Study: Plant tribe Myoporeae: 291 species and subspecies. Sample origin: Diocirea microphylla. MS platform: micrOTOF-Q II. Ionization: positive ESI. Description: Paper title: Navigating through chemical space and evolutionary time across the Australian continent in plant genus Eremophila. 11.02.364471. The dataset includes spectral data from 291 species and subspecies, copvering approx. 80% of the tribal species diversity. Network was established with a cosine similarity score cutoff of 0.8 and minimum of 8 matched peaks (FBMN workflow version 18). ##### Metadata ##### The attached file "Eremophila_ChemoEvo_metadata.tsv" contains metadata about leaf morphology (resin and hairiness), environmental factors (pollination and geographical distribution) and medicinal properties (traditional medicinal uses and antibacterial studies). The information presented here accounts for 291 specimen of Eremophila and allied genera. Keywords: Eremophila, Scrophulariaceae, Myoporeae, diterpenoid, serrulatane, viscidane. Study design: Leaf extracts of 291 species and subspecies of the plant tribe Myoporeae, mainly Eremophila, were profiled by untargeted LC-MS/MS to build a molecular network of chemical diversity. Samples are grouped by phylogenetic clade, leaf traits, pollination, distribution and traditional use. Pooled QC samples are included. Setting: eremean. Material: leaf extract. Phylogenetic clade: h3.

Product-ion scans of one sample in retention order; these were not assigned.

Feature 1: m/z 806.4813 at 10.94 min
377.2302|100 317.2115|81 299.2001|33 145.0995|31 412.2697|30 378.2365|18 318.2123|17 413.2688|13 300.1975|8 189.1341|6 281.1959|5 281.1687|5 394.2763|4 318.2757|3 414.2728|3 379.2339|3 271.2007|3 360.2249|3 254.1904|3 146.1087|2 223.1655|2 300.3318|2 183.1189|2 157.0988|2 768.5185|2 395.2775|2 755.2660|2 253.1902|2 213.1852|2 319.2238|2

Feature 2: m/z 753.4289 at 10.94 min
317.2143|100 145.1025|77 299.1971|66 189.1281|20 318.2075|18 300.2066|17 253.1914|16 281.1885|14 146.1001|12 377.2330|11 131.0909|8 254.1961|8 159.1171|7 223.1585|6 282.1878|5 263.1809|5 341.2183|5 359.2311|5 187.1471|4 287.1935|4 175.1096|4 130.0841|4 143.0833|4 134.1035|4 218.1400|4 360.2991|3 341.2632|3 319.2176|3 123.0805|3 199.1502|3

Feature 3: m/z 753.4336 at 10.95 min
317.2115|100 145.1009|75 299.2019|68 318.2162|27 281.1878|23 189.1249|19 300.2066|16 159.1173|15 171.1195|13 377.2307|9 225.1630|8 146.1082|7 170.1482|7 341.3149|7 253.1984|7 271.2031|6 484.7329|6 109.0993|6 317.3456|6 287.2012|6 339.1364|5 143.0816|5 357.2164|5 282.1956|5 157.0986|5 335.2469|5 185.1053|5 207.1587|5

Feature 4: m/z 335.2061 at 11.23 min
145.1019|100 95.0859|87 131.0850|73 187.1488|67 159.1183|66 105.0697|49 119.0837|48 189.1664|47 81.0693|47 107.0854|45 147.1167|43 111.0824|38 205.1586|35 133.1015|31 93.0720|31 121.1029|31 161.1272|28 109.1024|26 188.1533|22 91.0557|22 147.0799|22 175.1114|21 79.0534|20 121.0659|19 157.1046|19 139.0757|19 199.1419|18 135.1201|18 173.1336|17 253.1949|17 175.1436|16 146.1091|16 161.0933|15 171.1227|14 149.1054|14 186.1399|13

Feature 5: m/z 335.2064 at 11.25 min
145.1003|100 187.1472|67 95.0869|63 131.0853|55 81.0703|54 105.0703|54 189.1637|50 93.0704|49 119.0870|42 159.1178|39 107.0879|34 121.1031|30 147.1164|27 133.1021|24 205.1571|24 91.0529|23 199.1481|20 111.0834|20 157.1018|18 299.1993|17 135.1206|16 161.1312|16 173.1311|16 109.1014|16 253.1931|15 67.0541|15 132.0879|14 106.0732|14 147.0794|13 121.0648|13 185.1347|12 200.1526|12 177.0937|11 79.0525|10 135.0809|10 225.1647|10

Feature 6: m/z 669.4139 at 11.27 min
299.1998|100 317.2081|73 189.1662|45 205.1571|37 187.1490|33 287.1992|31 335.2220|28 300.2027|22 281.1851|17 207.1733|15 318.2190|15 159.1182|14 139.0747|14 253.1909|12 195.1008|11 177.1273|11 199.1442|10 190.1673|9 269.1833|9 155.0718|8 175.1160|8 145.1023|8 271.2124|8 131.0862|7 157.0966|7 177.1636|7 119.0853|7 259.1748|7 301.2103|7 185.1289|6 243.1293|6 109.1042|6 147.1147|6 81.0698|6 206.1617|6 191.1248|5

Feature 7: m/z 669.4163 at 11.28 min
317.2106|100 299.2023|96 189.1629|48 205.1600|46 300.2025|41 287.1990|36 187.1535|30 335.2224|26 139.0735|21 271.2070|21 159.1184|19 145.0998|18 281.1858|17 207.1778|17 318.2225|15 253.1962|12 288.1992|12 177.1234|12 195.1017|11 131.0844|11 95.0849|10 203.1785|9 199.1473|9 243.1423|8 163.1515|7 190.1702|7 171.1155|7 254.1955|7 188.1523|7 119.0839|6 225.1729|6 271.2555|6 175.1156|6 105.0703|6 200.1585|6 269.1910|6

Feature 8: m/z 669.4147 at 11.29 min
299.2004|100 317.2125|79 189.1618|44 187.1476|30 205.1607|27 287.1990|21 318.2134|20 335.2175|18 300.1991|16 207.1726|14 281.1933|13 253.1972|13 139.0741|13 145.1036|10 195.0990|9 163.1440|8 105.0686|8 159.1222|8 131.0874|7 271.2099|7 199.1496|6 269.1900|6 95.0875|6 288.2106|6 259.1662|5 119.0832|5 177.0940|5 243.1372|5 301.2070|5 121.1026|5 107.0871|5 175.1459|4 177.1285|4 263.1784|4 190.1670|4 173.1264|4

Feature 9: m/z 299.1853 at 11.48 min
145.1019|100 131.0849|48 159.1160|38 143.0842|35 157.1014|33 105.0698|30 119.0858|22 93.0715|22 95.0864|16 169.0967|16 91.0542|15 81.0682|14 155.0848|14 171.1165|14 183.1166|13 207.1195|12 146.1069|12 225.1578|12 158.1061|11 133.1001|11 109.1004|10 79.0580|10 144.0949|9 161.0946|8 281.1833|8 107.0854|8 187.1502|8 129.0802|8 142.0746|8 185.1543|7 198.1304|7 121.0629|7 160.1172|6 117.0732|6 173.0935|6 197.1365|6

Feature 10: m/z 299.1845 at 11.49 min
145.1008|100 131.0854|38 143.0856|38 157.1001|29 105.0700|27 159.1146|26 109.0988|20 183.1184|20 133.1007|19 95.0875|18 119.0862|18 91.0543|17 93.0694|15 171.1177|15 97.0990|14 169.0998|13 155.0867|12 132.0898|11 185.1287|11 144.0892|10 107.0868|10 197.1385|10 199.1514|9 81.0717|9 184.1164|9 223.1461|8 79.0543|7 263.1771|7 147.1259|7 141.0681|7 235.1406|7 130.0739|7 146.1059|7 187.1580|7 121.1050|7 200.1537|7

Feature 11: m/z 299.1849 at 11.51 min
145.1021|100 131.0854|44 105.0698|37 159.1186|35 95.0860|29 143.0875|29 157.1008|25 211.1533|18 119.0831|17 146.1037|16 197.1325|15 133.1032|12 93.0697|12 185.1313|11 109.1010|10 121.1012|10 144.0898|10 183.1161|10 199.1545|9 158.1134|9 184.1141|9 186.1544|8 223.1535|7 173.1282|7 169.1057|7 181.1037|7 226.1805|7 91.0585|7 171.1046|7 187.1507|7 81.0708|7 283.2320|6 195.1230|6 132.0912|6 227.1741|6 107.0846|6

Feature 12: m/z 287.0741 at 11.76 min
153.0184|100 285.0768|98 161.0599|66 133.0635|20 270.0564|20 154.0216|10 162.0614|8 271.0588|7 242.0625|7 243.0625|5 133.0927|5 137.0616|4 145.0984|3 111.0138|3 131.0831|3 147.1173|3 105.0665|3 107.0491|2 157.0954|2 135.0506|2 119.0885|2 134.0709|2 69.0331|2 159.0777|2 91.0605|2 179.0360|2 271.1252|2 151.0374|2 143.0820|2

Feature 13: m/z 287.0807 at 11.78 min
153.0184|100 285.0743|65 161.0604|44 270.0487|16 133.0655|15 154.0245|9 162.0625|8 271.0500|8 242.0528|6 105.0671|5 145.1010|5 95.0857|4 121.0626|4 93.0696|4 243.0592|3 179.0311|3 183.1153|3 131.0889|3 133.1224|3 161.1148|3 269.0648|3 225.1639|3 153.1012|3 91.0591|2 146.1017|2 187.1451|2 203.0647|2 118.0513|2 135.0782|2 195.1319|2

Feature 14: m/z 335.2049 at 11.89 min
95.0863|100 145.1015|91 187.1479|73 159.1160|71 93.0702|54 131.0862|48 107.0849|47 105.0710|46 189.1625|44 147.1184|42 81.0696|39 119.0866|39 121.1035|34 157.1006|32 111.0830|28 205.1604|28 199.1472|26 135.1176|26 133.1014|25 161.1333|24 143.0868|23 299.1985|20 139.0752|19 149.1321|18 173.1306|18 121.0663|18 147.0781|17 91.0537|17 171.1169|17 185.1303|15 169.1001|15 200.1568|15 253.1933|14 271.2064|14 213.1645|14 109.1000|14

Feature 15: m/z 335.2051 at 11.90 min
145.1000|100 95.0856|74 187.1485|68 93.0696|63 131.0873|59 159.1168|53 189.1635|52 105.0708|44 119.0853|44 107.0856|38 81.0705|36 133.1021|33 111.0810|32 205.1565|31 121.1023|23 157.1004|21 147.1163|21 185.1336|20 299.1978|19 173.1296|18 199.1483|17 91.0517|16 139.0756|16 109.1018|16 135.1163|16 197.1337|15 200.1565|15 121.0642|14 161.1294|13 177.0916|13 79.0563|13 135.0800|12 147.0812|12 253.1955|12 241.1933|11 183.1184|11

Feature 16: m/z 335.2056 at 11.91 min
145.1014|100 95.0860|71 187.1487|71 131.0861|65 105.0704|59 93.0707|54 159.1158|54 81.0702|49 119.0859|46 189.1655|45 107.0843|44 147.1169|36 133.1020|36 121.1009|32 111.0813|26 135.1167|25 205.1603|22 299.2021|20 161.1297|20 173.1318|19 200.1543|18 185.1328|17 139.0776|17 199.1489|17 91.0562|15 161.0970|15 191.1096|15 188.1547|14 67.0541|14 253.1912|14 109.1015|13 177.0911|13 143.0844|13 160.1204|13 146.1082|12 157.1056|12

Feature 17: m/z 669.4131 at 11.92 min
299.2014|100 317.2100|73 189.1650|28 187.1481|27 205.1598|24 287.2017|22 300.2029|17 139.0781|17 318.2128|17 253.1936|13 271.2017|13 207.1747|13 335.2266|12 131.0858|10 159.1193|9 281.1929|9 288.1978|8 145.1023|7 315.1956|7 195.1036|6 95.0862|6 225.1653|6 177.1284|5 177.0930|5 163.1490|5 333.2095|5 93.0701|5 301.2171|5 111.0804|4 135.1161|4 105.0721|4 272.2051|4 160.1190|4 161.1334|4 282.1957|4 316.1943|4

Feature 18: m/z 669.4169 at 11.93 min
299.2001|100 317.2121|63 205.1582|28 189.1628|27 187.1495|24 300.2061|19 335.2230|17 318.2112|14 287.2022|14 139.0776|13 281.1850|12 253.1901|11 207.1765|11 159.1184|10 177.1253|9 271.2072|8 145.1013|8 95.0874|7 269.1909|7 111.0830|6 190.1634|5 188.1485|5 147.1168|5 272.2045|5 259.1726|5 81.0690|4 177.1549|4 206.1608|4 195.1078|4 223.1516|4 315.1945|4 179.1391|4 221.1918|4 225.1590|4 254.1977|4 203.1763|4

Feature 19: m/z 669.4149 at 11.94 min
299.2008|100 317.2125|55 205.1585|35 189.1653|30 287.2059|29 187.1464|24 318.2088|20 300.2005|20 335.2198|16 253.1963|15 195.1011|15 159.1155|14 281.1862|14 207.1710|13 139.0772|13 271.2103|9 111.0797|9 145.1041|8 333.2084|7 206.1596|7 119.0838|7 213.1567|6 107.0841|6 95.0865|6 179.1427|6 177.1258|5 161.1373|5 190.1687|5 301.2013|5 315.2232|5 336.2210|5 315.1932|5 203.1777|5 188.1461|5 93.0679|4 131.0864|4

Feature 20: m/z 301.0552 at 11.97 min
286.0453|100 135.0466|74 153.0174|74 159.1192|63 258.0511|60 143.0929|59 106.0744|49 105.0681|45 145.1011|44 187.1330|44 135.0813|41 230.0598|40 165.0242|38 183.1186|38 95.0430|35 139.0337|35 203.0866|35 133.1004|34 177.0959|34 209.1364|34 119.0894|33 173.1320|33 137.0240|32 225.1580|32 109.0992|31 272.0575|31 211.1464|30 195.1123|29 169.0946|28 151.1497|28 171.1151|28 197.1267|28 161.0940|27 67.0525|27 159.0766|27 81.0715|26

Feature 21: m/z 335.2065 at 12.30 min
105.0682|100 159.1161|93 145.1027|77 93.0703|71 81.0695|70 107.0848|70 95.0855|69 131.0863|67 147.1180|67 133.1031|49 119.0846|42 121.1003|42 201.1683|40 161.1315|35 187.1485|32 135.1166|31 299.2000|29 173.1321|28 149.1346|28 197.1294|26 143.0836|26 253.1938|26 301.2175|26 157.1028|24 183.1141|24 213.1658|23 109.1010|21 171.1203|21 67.0555|20 139.0770|20 91.0524|19 211.1527|19 199.1435|19 79.0555|18 175.1100|17 175.1456|17

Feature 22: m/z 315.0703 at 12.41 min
300.0633|100 105.0682|12 301.0632|12 81.0684|9 159.1148|8 143.0872|8 93.0691|7 95.0853|7 171.1177|7 157.0991|6 131.0827|6 187.1479|6 107.0871|6 299.2014|6 302.0795|5 133.0996|5 173.1299|5 117.0736|5 79.0512|5 67.0552|5 119.0812|5 200.1489|5 225.1605|4 145.1009|4 109.1000|4 97.0996|4 299.0493|4 147.1127|4 161.1013|4 221.1266|4 197.1363|4 211.1411|4 91.0574|4 185.1359|3 272.0697|3 228.0789|3

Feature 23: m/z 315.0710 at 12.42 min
300.0629|100 301.0651|18 93.0697|7 285.0397|6 131.0872|6 145.1005|6 95.0865|6 105.0710|5 81.0679|5 299.0506|4 159.1143|4 302.0731|4 253.1864|4 147.1180|4 272.0733|4 119.0843|3 107.0845|3 157.0973|3 143.0853|3 95.0485|3 181.0955|3 117.0690|3 111.0797|2 135.0807|2 221.1240|2 299.1024|2 109.0644|2 171.1100|2 121.1032|2 213.1750|2 257.0420|2 271.1177|2 300.2714|2 67.0529|2 173.1320|2 183.1185|2

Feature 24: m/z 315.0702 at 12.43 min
300.0620|100 301.0652|18 285.0406|5 299.0504|5 95.0847|3 145.0997|2 105.0676|2 272.0665|2 81.0725|2 159.1168|2 131.0841|2 187.1479|2 257.0421|2 302.0686|2 107.0835|2 119.0837|2 157.1037|2 93.0713|1 173.1355|1 183.1163|1 225.1563|1

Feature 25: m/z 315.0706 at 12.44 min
300.0630|100 301.0661|16 285.0404|4 299.0543|4 302.0699|2 257.0462|2 272.0672|1

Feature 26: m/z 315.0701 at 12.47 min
300.0620|100 301.0653|17 299.0527|4 285.0391|4 272.0675|2 257.0423|2 302.0695|1

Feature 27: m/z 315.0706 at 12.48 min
300.0625|100 301.0655|16 285.0386|4 299.0543|3 272.0671|2 302.0656|2 257.0444|1

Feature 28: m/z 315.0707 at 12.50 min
300.0625|100 301.0656|16 285.0391|4 299.0537|4 272.0679|2 257.0446|2 302.0693|2

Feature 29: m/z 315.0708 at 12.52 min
300.0624|100 301.0661|16 299.0550|4 285.0396|4 302.0666|2 272.0681|2 257.0442|2 135.0428|1

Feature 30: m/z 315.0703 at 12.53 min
300.0624|100 301.0653|15 285.0397|4 299.0533|4 272.0670|2 302.0686|2 257.0453|1

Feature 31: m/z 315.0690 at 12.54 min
300.0624|100 301.0657|16 285.0394|4 299.0539|4 272.0677|3 302.0657|2 135.0423|1

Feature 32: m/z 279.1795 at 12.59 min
105.0695|100 119.0859|77 107.0863|75 81.0690|73 91.0538|62 147.1180|56 95.0872|51 133.1015|45 93.0692|42 135.1184|42 261.1815|35 121.0989|34 159.1177|32 197.1336|31 201.1622|28 145.1015|26 169.0997|24 215.1762|22 101.0613|20 79.0563|20 225.1635|19 109.1006|18 131.0863|17 161.1323|17 85.0645|16 243.1727|15 183.1154|13 205.1218|12 173.1346|12 83.0854|12 106.0747|11 134.1016|11 153.0889|11 117.0770|11 120.0915|10 67.0529|10

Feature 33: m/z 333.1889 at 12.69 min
187.1479|100 145.1014|89 137.0590|71 131.0869|69 159.1184|49 105.0708|49 81.0700|48 205.1596|42 157.1007|42 107.0849|38 95.0855|34 119.0870|34 175.1452|29 279.1722|27 143.0857|27 185.1303|26 209.1313|25 133.0986|22 93.0698|21 261.1611|20 113.0217|20 169.0991|19 251.1827|18 188.1503|17 206.1633|15 146.1061|14 196.1187|14 147.1188|14 269.1898|14 183.1175|13 173.1368|12 217.1242|12 147.0831|12 109.0629|12 121.0984|12 132.0914|12

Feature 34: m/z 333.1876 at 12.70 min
187.1472|100 145.1011|96 205.1567|81 131.0859|57 137.0590|54 159.1167|39 95.0837|35 107.0843|34 105.0707|34 81.0704|26 185.1329|26 209.1315|23 279.1721|23 119.0880|23 157.1006|22 251.1805|20 175.1498|19 188.1502|19 143.0872|18 147.1179|16 297.1873|15 197.1292|14 169.1031|14 199.1452|13 171.1144|13 109.0629|13 223.1465|12 183.1173|12 91.0568|12 261.1646|12 93.0690|11 109.1029|11 175.1125|11 113.0237|11 161.0941|11 195.1200|10

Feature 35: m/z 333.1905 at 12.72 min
187.1486|100 145.1033|94 137.0604|83 131.0855|68 105.0699|57 205.1597|55 159.1161|50 81.0708|48 95.0852|44 209.1286|36 175.1471|33 157.1010|31 119.0855|29 251.1769|24 107.0870|23 185.1336|22 93.0682|22 197.1320|21 143.0854|20 188.1529|19 297.1873|19 147.1144|18 169.1022|17 279.1730|16 183.1161|16 269.1905|16 113.0221|15 171.1165|14 261.1650|14 146.1077|14 173.1340|13 109.0640|12 195.1154|12 237.1292|12 132.0850|11 175.1125|11

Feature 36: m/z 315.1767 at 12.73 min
300.0604|100 187.1462|22 159.1154|20 145.1010|18 105.0698|16 131.0846|15 137.0633|14 95.0852|13 301.0633|13 157.1021|13 113.0220|12 223.1438|11 81.0697|11 119.0882|10 209.1299|9 93.0686|9 185.1305|8 183.1154|8 161.1378|8 285.0434|8 107.0854|7 199.1406|7 269.1852|7 173.1315|7 229.1605|7 297.1747|6 221.1320|6 302.0726|6 179.0779|6 300.2031|6 143.0880|5 195.1181|5 144.1054|5 197.1283|5 171.1164|5 169.0991|5

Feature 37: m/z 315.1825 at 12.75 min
300.0627|100 187.1503|25 145.1037|18 137.0586|13 301.0619|13 105.0675|13 157.1041|9 81.0695|8 159.1160|7 181.1018|7 297.1850|7 251.1892|7 131.0847|7 197.1337|6 175.1076|6 185.1307|6 113.0215|6 155.0844|6 91.0543|6 213.1217|6 209.1258|6 196.1215|6 95.0867|5 285.0280|5 210.1361|5 199.1431|5 109.1010|5 217.1198|5 279.2093|5 237.1164|4 69.0300|4 79.0516|4 217.1513|4 299.0378|4 188.1520|4 93.0750|4

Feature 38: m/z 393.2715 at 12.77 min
376.2614|100 377.2591|31 93.0749|8 216.2201|6 197.1179|5 98.0642|5 300.2296|5 95.0832|4 105.0361|4 241.1470|4 157.1281|4

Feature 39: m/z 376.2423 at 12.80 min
302.1832|100 293.1879|82 292.2048|50 209.1286|48 303.1919|34 294.1864|22 358.2536|16 218.1293|13 359.2542|13 210.1299|12 292.3489|9 208.1467|8 210.1598|8 171.1145|8 219.1140|7 311.1359|6 187.1086|6

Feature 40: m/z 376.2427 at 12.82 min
302.1835|100 292.2017|77 293.1872|75 209.1301|35 303.1895|21 358.2436|17 294.1838|14 275.1745|11 218.1245|11 208.1432|7 358.2917|7 147.1100|6 210.1156|6 359.2529|6 294.2589|6 219.1248|5 210.1489|4 131.0811|4
